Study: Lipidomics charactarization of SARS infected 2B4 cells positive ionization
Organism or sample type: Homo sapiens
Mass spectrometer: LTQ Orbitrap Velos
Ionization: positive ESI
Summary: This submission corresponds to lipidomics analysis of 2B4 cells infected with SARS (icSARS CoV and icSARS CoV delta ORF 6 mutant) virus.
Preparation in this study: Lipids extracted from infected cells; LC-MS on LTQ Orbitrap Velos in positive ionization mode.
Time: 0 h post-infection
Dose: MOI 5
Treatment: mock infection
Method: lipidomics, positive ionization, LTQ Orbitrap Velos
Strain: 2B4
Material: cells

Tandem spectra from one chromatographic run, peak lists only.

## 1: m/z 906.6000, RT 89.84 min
m/z 265.2798 / 6%, 283.2106 / 12%, 286.9785 / 8%, 577.6193 / 11%, 579.5707 / 20%, 595.6661 / 6%, 605.6524 / 97%, 606.6161 / 55%, 607.6371 / 43%, 622.5830 / 8%, 625.2858 / 8%, 633.6729 / 9%, 646.6100 / 35%, 663.4012 / 7%, 819.6508 / 9%, 821.7087 / 100%, 888.5140 / 21%, 890.0021 / 11%.

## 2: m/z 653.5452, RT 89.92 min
m/z 155.0957 / 30%, 160.9469 / 24%, 183.1552 / 31%, 199.1413 / 87%, 201.1697 / 36%, 213.2303 / 26%, 217.1171 / 24%, 267.2855 / 28%, 313.2269 / 39%, 341.3313 / 98%, 342.1983 / 30%, 367.3802 / 29%, 369.3297 / 100%, 541.0955 / 26%, 593.6721 / 34%, 635.6703 / 41%, 636.4841 / 47%, 638.1559 / 26%.

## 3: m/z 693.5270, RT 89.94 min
m/z 157.2058 / 37%, 173.1824 / 33%, 184.0741 / 100%, 189.0440 / 36%, 309.2272 / 34%, 359.3954 / 38%, 365.3604 / 37%, 423.5026 / 31%, 442.4823 / 30%, 528.3405 / 35%, 531.0768 / 30%, 552.4284 / 52%, 559.6060 / 37%, 623.2535 / 41%, 636.5232 / 42%, 665.7664 / 44%, 675.4616 / 34%, 676.5645 / 53%.

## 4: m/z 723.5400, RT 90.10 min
m/z 185.1115 / 3%, 249.2407 / 8%, 270.2557 / 5%, 364.2223 / 10%, 365.2321 / 3%, 380.3488 / 3%, 397.4246 / 3%, 467.2640 / 4%, 471.5307 / 3%, 559.8654 / 3%, 597.4818 / 5%, 599.5802 / 100%, 600.5504 / 5%, 608.4989 / 8%, 625.5764 / 16%, 664.5561 / 14%, 706.0292 / 19%, 706.7299 / 22%.

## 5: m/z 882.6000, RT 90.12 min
m/z 282.9622 / 15%, 287.0510 / 22%, 580.5767 / 14%, 581.6019 / 18%, 583.6269 / 12%, 599.6404 / 31%, 600.6002 / 18%, 601.4880 / 15%, 609.6404 / 15%, 621.6476 / 15%, 622.5646 / 83%, 623.6496 / 16%, 625.8675 / 17%, 626.6169 / 18%, 795.5076 / 19%, 797.7318 / 22%, 864.5197 / 18%, 882.6020 / 100%.
